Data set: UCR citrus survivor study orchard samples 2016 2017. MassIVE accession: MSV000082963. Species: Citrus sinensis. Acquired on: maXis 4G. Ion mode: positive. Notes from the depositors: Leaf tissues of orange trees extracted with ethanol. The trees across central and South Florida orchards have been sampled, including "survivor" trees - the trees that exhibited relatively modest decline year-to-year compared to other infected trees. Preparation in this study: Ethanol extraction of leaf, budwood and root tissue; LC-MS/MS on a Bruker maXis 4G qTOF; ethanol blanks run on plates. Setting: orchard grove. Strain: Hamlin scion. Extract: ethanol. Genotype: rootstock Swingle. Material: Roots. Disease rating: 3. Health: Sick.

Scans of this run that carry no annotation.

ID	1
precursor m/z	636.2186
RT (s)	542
  324.0853[100.0]
  335.1295[44.0]
  636.2168[28.0]
  336.1270[27.4]
  325.0865[26.3]
  633.3085[19.4]
  266.1577[16.6]
  121.0288[16.3]
  308.0884[13.4]
  342.0966[12.0]
  200.1132[9.1]
  593.2379[9.1]
  218.1237[8.9]
  335.0867[8.9]
$$$$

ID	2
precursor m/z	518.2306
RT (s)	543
  518.2289[100.0]
  463.1694[11.0]
  462.1755[8.2]
  357.0406[6.3]
  329.1543[5.7]
  136.0817[5.3]
  456.1227[5.3]
  281.0669[5.2]
  297.0910[5.0]
  343.1353[5.0]
  303.1234[4.7]
  330.8578[4.2]
  311.2271[4.0]
  268.1688[3.9]
$$$$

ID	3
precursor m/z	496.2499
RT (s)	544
  257.0818[100.0]
  496.2497[69.6]
  313.1410[53.1]
  252.1747[35.3]
  250.1614[34.9]
  314.1510[19.9]
  196.1098[17.3]
  259.0930[15.0]
  253.1734[14.8]
  215.0666[13.5]
  251.1713[11.8]
  245.0853[8.5]
  421.6985[8.3]
  311.1219[8.2]
$$$$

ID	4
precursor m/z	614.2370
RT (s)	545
  614.2390[100.0]
  368.1436[20.6]
  302.1043[19.0]
  258.0820[13.3]
  257.0833[13.1]
  287.0747[13.0]
  313.1383[9.9]
  596.2911[9.6]
  353.1229[8.6]
  579.3103[7.5]
  528.1355[7.0]
  161.1336[6.8]
  597.3056[6.8]
  354.1347[6.2]
$$$$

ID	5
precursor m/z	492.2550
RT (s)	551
  250.1570[100.0]
  252.1749[53.3]
  234.1230[18.0]
  235.1328[13.8]
  220.1146[12.6]
  251.1621[9.3]
  313.1475[7.9]
  168.0866[6.4]
  128.9546[5.7]
  181.0888[5.6]
  196.1109[5.4]
  302.9805[5.0]
  194.0913[4.8]
  229.0808[4.8]
$$$$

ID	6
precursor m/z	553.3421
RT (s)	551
  252.1769[100.0]
  253.1783[18.9]
  196.1129[14.9]
  250.1577[11.3]
  251.1615[7.4]
  181.0923[6.3]
  235.1355[6.0]
  182.0918[5.9]
  115.9629[4.2]
  236.8267[4.0]
  310.1103[4.0]
  305.0546[3.8]
  285.1141[3.5]
  324.9838[3.5]
$$$$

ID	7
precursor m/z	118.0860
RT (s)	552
  118.0872[100.0]
  94.9421[4.8]
$$$$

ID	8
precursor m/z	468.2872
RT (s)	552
  252.1751[100.0]
  412.2281[67.3]
  253.1798[42.9]
  468.2850[35.6]
  181.0885[31.2]
  196.1137[28.8]
  235.1362[27.3]
  187.0744[26.8]
  339.2975[25.9]
  409.2571[24.9]
  413.2358[23.9]
  382.1786[23.4]
  308.1741[22.4]
  466.2766[21.5]
$$$$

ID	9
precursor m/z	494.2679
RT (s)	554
  252.1758[100.0]
  250.1601[65.5]
  196.1114[53.9]
  251.1613[20.6]
  235.1361[16.2]
  253.1805[16.2]
  491.2751[10.9]
  181.0888[10.4]
  313.1420[10.1]
  492.2827[9.5]
  259.0948[8.9]
  234.1324[8.5]
  265.0847[8.5]
  161.1339[8.4]
$$$$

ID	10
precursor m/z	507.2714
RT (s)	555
  507.2773[100.0]
  255.0615[20.9]
  243.0692[17.2]
  259.0973[15.2]
  215.0316[14.6]
  105.0739[14.4]
  121.1030[13.6]
  229.0495[11.7]
  124.0879[11.5]
  217.0532[11.0]
  203.0394[10.8]
  219.0299[10.7]
  163.1527[9.7]
  187.0397[9.4]
$$$$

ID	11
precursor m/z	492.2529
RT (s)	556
  250.1587[100.0]
  313.1430[36.2]
  251.1622[26.0]
  234.1284[21.1]
  220.1122[13.1]
  196.1113[12.2]
  235.1364[11.8]
  181.0903[5.2]
  252.1667[5.2]
  314.1566[5.1]
  221.1167[5.0]
  182.0932[4.4]
  245.0843[4.3]
  435.2177[4.3]
$$$$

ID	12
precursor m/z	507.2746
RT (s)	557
  507.2702[100.0]
  229.0475[46.9]
  483.1721[46.6]
  415.0975[44.2]
  203.0354[36.7]
  219.0232[29.2]
  243.0585[22.4]
  250.1628[21.1]
  327.1187[19.7]
  215.0309[19.0]
  227.0348[18.4]
  397.0963[18.4]
  297.1086[18.0]
  125.0860[17.0]
$$$$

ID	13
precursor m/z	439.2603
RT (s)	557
  341.1186[100.0]
  350.1274[70.3]
  332.1202[51.4]
  387.1068[18.5]
  335.1126[16.8]
  313.1456[16.4]
  342.1197[14.3]
  333.1149[13.9]
  271.0964[12.0]
  332.0827[10.3]
  409.6975[10.3]
  314.1510[9.1]
  384.1638[8.8]
  366.1471[8.0]
$$$$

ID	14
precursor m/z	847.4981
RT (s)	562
  467.2981[100.0]
  468.3017[24.5]
  227.0876[11.4]
  241.2157[10.7]
  259.0946[4.6]
  335.1250[3.0]
  313.1481[2.2]
  469.3127[2.1]
$$$$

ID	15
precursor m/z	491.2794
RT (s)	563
  313.1422[100.0]
  250.1576[46.4]
  257.0819[26.5]
  314.1462[23.7]
  271.0948[8.8]
  220.1126[7.3]
  161.1307[7.0]
  252.1727[6.4]
  245.0820[6.0]
  215.0278[5.7]
  234.1262[5.7]
  235.1383[5.4]
  243.0645[4.7]
  215.0693[4.3]
$$$$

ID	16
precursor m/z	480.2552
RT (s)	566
  252.1751[100.0]
  480.2558[34.0]
  196.1134[21.6]
  253.1764[14.5]
  424.1884[12.5]
  181.0882[10.8]
  425.1944[5.8]
  182.0957[5.5]
  353.3067[5.5]
  184.1125[5.2]
  356.1266[4.2]
  197.1138[4.0]
  250.1590[3.7]
  318.2386[3.5]
$$$$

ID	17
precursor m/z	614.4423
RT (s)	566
  614.4393[100.0]
  340.1131[7.5]
  203.0704[6.5]
  123.0806[6.2]
  201.1647[5.3]
  337.1046[5.1]
  83.0494[4.7]
  119.0837[4.6]
  185.1355[4.6]
  245.0770[4.5]
  135.1160[4.3]
  379.2605[4.3]
  161.1309[4.2]
  189.1658[4.2]
$$$$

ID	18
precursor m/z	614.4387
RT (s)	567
  614.4428[100.0]
  310.0734[7.6]
  176.1486[6.5]
  537.3911[5.7]
  245.0746[5.6]
  313.1399[4.6]
  239.1458[4.2]
  439.3199[4.0]
  305.0471[3.9]
  217.1486[3.8]
  436.3203[3.8]
  380.4069[3.7]
  417.3197[3.7]
  175.0747[3.5]
$$$$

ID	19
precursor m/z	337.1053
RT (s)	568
  337.1022[100.0]
  335.1778[13.4]
  185.0158[12.7]
  135.0011[10.2]
  139.0519[9.5]
  321.2614[9.2]
  156.0887[8.8]
  291.9092[8.8]
  334.6780[8.8]
  335.1001[8.5]
  184.9825[7.8]
  201.8619[7.1]
  167.0251[6.7]
  195.0540[6.7]
$$$$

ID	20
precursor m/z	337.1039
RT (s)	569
  337.1066[100.0]
  313.8515[15.0]
  295.2016[12.4]
  147.0784[10.5]
  258.0272[10.5]
  254.8828[8.3]
  231.9355[7.3]
  293.1071[7.3]
  229.0436[7.0]
  335.2191[7.0]
  169.0841[6.7]
  255.1455[6.4]
  250.1556[6.1]
  255.8739[6.1]
$$$$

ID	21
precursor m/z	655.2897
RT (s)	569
  381.2051[100.0]
  313.1395[70.1]
  343.1558[65.3]
  382.2065[53.8]
  341.1145[24.1]
  652.2404[20.7]
  257.0795[17.5]
  227.0706[17.0]
  653.2458[17.0]
  271.0983[16.8]
  245.0851[16.6]
  314.1460[16.3]
  338.1009[15.4]
  275.0935[14.7]
$$$$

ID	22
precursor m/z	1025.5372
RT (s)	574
  647.2607[100.0]
  648.2635[41.8]
  403.1877[37.2]
  402.1793[12.8]
  404.1901[10.4]
  649.2658[10.3]
  387.1591[2.8]
  405.1935[2.4]
  578.1895[2.3]
  268.0694[2.1]
$$$$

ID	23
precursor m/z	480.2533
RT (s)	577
  252.1747[100.0]
  424.1925[68.3]
  480.2506[54.5]
  196.1103[27.2]
  181.0903[21.9]
  425.1853[17.7]
  197.1187[16.0]
  168.0850[15.9]
  184.0991[13.4]
  198.1291[11.6]
  302.0786[11.3]
  253.1703[11.0]
  311.1357[10.2]
  318.2197[9.8]
$$$$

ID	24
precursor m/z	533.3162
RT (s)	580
  250.1587[100.0]
  251.1615[20.9]
  235.1328[15.8]
  234.1272[15.0]
  220.1127[11.0]
  194.0961[3.8]
  533.3131[3.4]
  195.1028[2.6]
  236.1425[2.2]
$$$$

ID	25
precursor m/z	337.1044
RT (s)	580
  337.1060[100.0]
  317.2616[8.3]
  183.1666[7.4]
  253.1778[7.0]
  307.9561[6.8]
  335.1928[6.6]
  127.0383[6.3]
  266.1477[6.3]
  316.6646[6.3]
  161.1353[6.1]
  182.0716[5.9]
  141.9828[5.7]
  267.2060[5.2]
  308.9681[5.0]
$$$$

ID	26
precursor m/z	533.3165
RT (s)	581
  250.1579[100.0]
  235.1349[14.7]
  251.1634[13.5]
  220.1154[8.4]
  533.3169[8.3]
  236.1389[7.4]
  234.1300[6.5]
  252.1755[5.2]
  206.0940[3.6]
  249.1665[3.3]
  407.2655[3.2]
  461.2545[3.2]
  489.1695[3.1]
  144.0751[2.9]
$$$$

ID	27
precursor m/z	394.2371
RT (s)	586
  121.0283[100.0]
  394.2378[16.2]
  122.0333[14.1]
  326.1738[9.8]
  354.2300[7.6]
  347.1121[6.5]
  108.0958[5.3]
  275.0818[5.3]
  173.1393[5.2]
  162.9810[5.0]
  342.2087[4.5]
  185.8688[4.2]
  352.2622[4.2]
  170.0251[4.1]
$$$$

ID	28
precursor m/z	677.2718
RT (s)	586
  403.1881[100.0]
  677.2726[68.7]
  404.1928[20.1]
  297.0745[5.4]
  259.0972[3.7]
  245.0812[3.4]
  403.0984[3.3]
  421.1924[3.2]
  121.0284[2.9]
  333.1822[2.7]
  402.1901[2.7]
  381.2401[2.5]
  435.1235[2.5]
  353.1282[2.4]
$$$$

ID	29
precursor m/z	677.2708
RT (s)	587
  403.1883[100.0]
  404.1945[21.1]
  403.1426[5.3]
  233.0820[4.6]
  402.1794[4.4]
  159.1189[3.3]
  381.1881[3.2]
  403.2986[3.1]
  405.1761[3.1]
  435.2143[3.1]
  313.1406[3.0]
  675.5015[2.8]
  163.0607[2.7]
  259.1794[2.7]
$$$$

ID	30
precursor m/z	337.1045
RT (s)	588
  337.1061[100.0]
  288.9049[17.9]
  274.8924[13.0]
  125.1598[12.3]
  148.1038[12.3]
  95.0897[10.5]
  231.1367[10.5]
  231.0225[9.8]
  291.2729[9.8]
  289.2405[9.5]
  149.1236[9.1]
  181.0897[8.4]
  167.0882[7.7]
  321.2637[7.7]
$$$$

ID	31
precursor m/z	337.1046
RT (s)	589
  337.1053[100.0]
  297.3526[6.5]
  292.8288[5.7]
  83.0184[5.5]
  134.0538[5.5]
  335.2623[5.5]
  226.9538[4.6]
  335.1702[4.2]
  332.8698[3.0]
  330.9315[2.8]
$$$$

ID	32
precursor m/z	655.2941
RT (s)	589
  275.0921[100.0]
  233.0824[88.0]
  427.2275[83.4]
  381.2097[48.9]
  205.0575[23.5]
  429.1949[20.3]
  212.8754[14.3]
  313.1438[14.3]
  429.2371[14.3]
  325.2151[13.4]
  403.1840[13.4]
  222.0232[12.9]
  248.1399[12.9]
  336.9465[12.9]
$$$$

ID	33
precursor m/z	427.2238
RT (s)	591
  427.2234[100.0]
  381.2032[49.2]
  382.2062[12.8]
  416.7255[4.9]
  269.0862[4.3]
  353.2080[4.3]
  121.0955[3.7]
  339.1554[3.2]
  162.9196[3.1]
  424.9242[3.0]
  367.1638[2.9]
  159.0504[2.8]
  278.9154[2.7]
  316.9966[2.7]
$$$$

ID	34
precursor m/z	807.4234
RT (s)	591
  427.2243[100.0]
  403.1871[43.7]
  428.2263[26.1]
  404.1917[11.3]
  429.2289[5.5]
  382.2090[3.4]
  427.1631[3.3]
  421.2014[3.0]
  381.2156[2.8]
  405.2458[2.7]
  807.4227[2.3]
  405.1907[2.2]
$$$$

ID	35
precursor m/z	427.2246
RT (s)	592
  427.2250[100.0]
  381.2087[46.8]
  382.2196[19.6]
  339.1558[9.5]
  295.1468[9.1]
  325.1380[7.8]
  287.1014[7.2]
  266.1601[7.0]
  345.2228[6.8]
  403.2225[6.8]
  109.1031[6.4]
  130.0751[6.4]
  399.1640[6.2]
  259.1249[5.8]
$$$$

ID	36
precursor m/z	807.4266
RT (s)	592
  427.2227[100.0]
  403.1876[66.6]
  428.2261[19.0]
  404.1943[9.3]
  250.1615[8.8]
  243.1049[6.8]
  492.9874[5.9]
  720.7734[5.9]
  382.2236[5.7]
  385.1819[5.7]
  317.2796[5.5]
  321.1141[5.4]
  405.2547[5.4]
  293.0756[5.0]
$$$$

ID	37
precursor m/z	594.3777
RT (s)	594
  594.3796[100.0]
  416.2488[6.0]
  354.2116[5.2]
  410.7538[5.1]
  381.2019[4.4]
  580.8881[3.8]
  580.3831[3.7]
  523.8335[3.4]
  337.1052[3.3]
  288.6954[3.1]
  467.2877[3.1]
  461.2287[3.0]
  575.4075[2.6]
  272.1416[2.5]
$$$$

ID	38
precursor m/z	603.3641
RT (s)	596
  603.3647[100.0]
  86.0968[7.4]
  338.1015[7.1]
  481.2556[5.1]
  120.0792[4.9]
  381.2044[4.9]
  547.3376[4.6]
  310.1084[4.3]
  420.7385[4.2]
  477.2852[4.2]
  235.1356[4.1]
  543.2496[3.9]
  368.1818[3.8]
  346.2007[3.6]
$$$$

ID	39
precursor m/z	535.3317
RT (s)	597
  252.1749[100.0]
  196.1118[18.0]
  253.1769[16.4]
  181.0889[10.6]
  535.3310[4.7]
  180.0813[3.2]
  197.1137[2.8]
  182.0928[2.8]
  447.2788[2.7]
  168.0816[2.4]
  237.1537[2.1]
$$$$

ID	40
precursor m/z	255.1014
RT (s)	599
  255.1052[100.0]
  199.0342[20.7]
  131.0503[19.8]
  240.0793[18.4]
  228.0525[17.1]
  189.0533[16.6]
  165.0701[13.8]
  166.0721[12.0]
  201.0531[10.1]
  213.1367[10.1]
  226.9329[9.7]
  136.0531[8.8]
  211.1138[8.8]
  213.0537[8.3]
$$$$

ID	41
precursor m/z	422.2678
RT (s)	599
  255.0996[100.0]
  163.1465[66.2]
  269.1188[62.1]
  189.0538[45.2]
  405.2449[37.6]
  243.1035[24.5]
  199.0412[22.6]
  406.2474[21.3]
  203.0719[19.1]
  173.0659[17.4]
  201.0629[14.7]
  281.1242[14.4]
  396.2185[12.8]
  323.1703[12.3]
$$$$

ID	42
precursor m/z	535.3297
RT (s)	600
  252.1744[100.0]
  250.1606[36.1]
  196.1135[24.3]
  253.1785[20.9]
  533.3273[11.0]
  535.3304[9.0]
  313.1461[8.9]
  197.1167[7.6]
  183.1004[7.2]
  234.1261[6.1]
  181.0853[5.9]
  447.2780[4.7]
  237.1444[4.5]
  463.2666[4.5]
$$$$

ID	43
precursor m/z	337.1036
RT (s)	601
  337.1013[100.0]
  335.1790[16.6]
  203.0224[15.1]
  80.9488[14.7]
  221.0365[13.0]
  183.1832[10.1]
  306.1626[10.1]
  109.1024[8.6]
  95.0881[8.3]
  142.1201[8.3]
  314.7081[8.3]
  243.0766[7.6]
  290.8886[7.6]
  305.7086[7.6]
$$$$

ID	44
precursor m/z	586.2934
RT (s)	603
  586.2919[100.0]
  335.1231[19.4]
  334.1236[15.1]
  403.1986[4.3]
  314.1367[3.5]
  516.1926[3.3]
  247.0880[3.2]
  313.1450[2.9]
  322.0045[2.6]
  507.1711[2.5]
  274.1806[2.4]
  566.3090[2.4]
  315.1483[2.3]
  456.2549[2.2]
$$$$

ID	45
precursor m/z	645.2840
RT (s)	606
  645.2830[100.0]
  265.0830[25.5]
  403.2843[18.8]
  559.2029[17.7]
  533.1616[15.3]
  334.1129[13.6]
  577.2143[12.3]
  266.0872[9.7]
  419.2447[7.7]
  534.1513[6.6]
  245.1422[5.4]
  312.0715[5.4]
  199.0746[5.2]
  310.0849[5.2]
$$$$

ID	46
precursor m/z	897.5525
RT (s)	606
  403.2828[100.0]
  517.2573[56.0]
  518.2553[23.4]
  404.2844[20.9]
  519.2700[4.2]
  515.2450[3.2]
  518.1978[3.0]
  415.1818[2.8]
  403.2057[2.3]
  250.1609[2.1]
  517.1154[2.1]
$$$$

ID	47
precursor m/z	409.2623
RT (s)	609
  409.2622[100.0]
  123.1196[15.4]
  253.0800[15.1]
  174.9910[14.3]
  203.0238[14.3]
  95.0880[14.0]
  158.0273[12.2]
  360.7094[12.2]
  369.1604[12.2]
  294.0546[11.1]
  144.0101[10.8]
  380.1715[10.4]
  317.2529[10.0]
  280.1023[9.7]
$$$$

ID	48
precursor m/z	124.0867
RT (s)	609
  124.0878[100.0]
  124.0654[11.2]
  123.0965[8.0]
  123.9574[4.4]
$$$$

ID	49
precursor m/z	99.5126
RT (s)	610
  97.0120[100.0]
  88.0044[45.8]
  96.0083[26.7]
  98.0090[22.1]
  97.8636[10.7]
$$$$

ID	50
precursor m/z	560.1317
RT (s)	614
  560.1319[100.0]
  374.0966[14.1]
  301.0537[9.4]
  373.1001[7.6]
  372.0982[6.8]
  300.0596[6.6]
  225.0615[5.8]
  299.0609[5.7]
  358.0664[5.7]
  303.0620[5.5]
  375.1053[5.3]
  225.0453[5.2]
  287.0135[4.7]
  227.0366[4.5]
$$$$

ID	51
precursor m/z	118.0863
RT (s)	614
  118.0859[100.0]
  76.9314[6.4]
$$$$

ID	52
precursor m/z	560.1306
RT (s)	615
  560.1351[100.0]
  557.4351[49.1]
  378.2917[40.9]
  218.9315[30.8]
  301.0636[28.3]
  373.1060[25.1]
  137.9648[24.5]
  372.0959[22.6]
  375.0876[22.6]
  381.2233[22.0]
  338.0995[20.8]
  558.4538[20.1]
  558.3166[19.5]
  223.0665[18.9]
$$$$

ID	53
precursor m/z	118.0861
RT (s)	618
  118.0847[100.0]
  94.9431[16.0]
  76.9313[11.6]
  105.9971[11.6]
$$$$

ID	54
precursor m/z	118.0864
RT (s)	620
  118.0861[100.0]
  76.9328[2.3]
$$$$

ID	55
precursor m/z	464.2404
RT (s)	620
  464.2421[100.0]
  314.1027[44.8]
  340.1243[9.8]
  315.1080[8.5]
  284.0940[7.9]
  155.0137[6.3]
  268.0761[5.9]
  183.0548[5.6]
  284.0575[5.4]
  326.1028[5.3]
  294.0605[5.1]
  313.0971[5.0]
  452.2431[4.7]
  299.0801[4.6]
$$$$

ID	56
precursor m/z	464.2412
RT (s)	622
  464.2477[100.0]
  340.1205[20.2]
  328.1112[18.3]
  443.9142[16.3]
  168.9757[16.0]
  314.0987[16.0]
  336.2692[14.4]
  342.1257[13.6]
  201.0423[12.8]
  329.1527[12.1]
  183.0242[11.7]
  270.0722[11.3]
  300.0968[10.9]
  296.0715[10.5]
$$$$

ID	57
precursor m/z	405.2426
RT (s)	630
  405.2422[100.0]
  243.1016[49.7]
  227.0708[7.0]
  244.1040[4.9]
  228.0766[2.5]
  213.0562[2.4]
  211.0719[2.3]
  212.0796[2.3]
  189.0527[2.2]
  375.2343[2.1]
  357.1844[2.1]
  185.0623[2.0]
  337.1624[1.7]
  197.0574[1.7]
$$$$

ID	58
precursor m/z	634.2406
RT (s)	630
  634.2433[100.0]
  565.1761[58.3]
  550.1441[51.8]
  566.1798[30.9]
  403.1953[24.5]
  522.1274[20.1]
  405.2433[18.5]
  551.1498[18.5]
  567.1760[16.5]
  196.1124[15.7]
  484.3485[15.3]
  566.1205[14.5]
  483.3456[14.1]
  566.0255[14.1]
$$$$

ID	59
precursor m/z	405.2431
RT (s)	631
  405.2426[100.0]
  243.1012[37.4]
  227.0696[6.3]
  244.1036[3.2]
  213.0524[3.1]
  373.2144[2.6]
  189.0558[2.5]
  211.0731[2.4]
  228.0744[2.0]
  197.0588[1.6]
  190.0532[1.3]
  379.8892[1.3]
  201.0568[1.2]
  283.1563[1.2]
$$$$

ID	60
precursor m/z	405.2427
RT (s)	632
  405.2437[100.0]
  243.1018[26.8]
  227.0700[5.4]
  244.1047[4.9]
  197.0663[2.3]
  211.0753[2.2]
  213.0433[1.8]
  228.0814[1.7]
  373.2315[1.5]
  112.1286[1.3]
  123.0467[1.3]
  229.0805[1.2]
  170.0378[1.2]
  366.6698[1.1]
$$$$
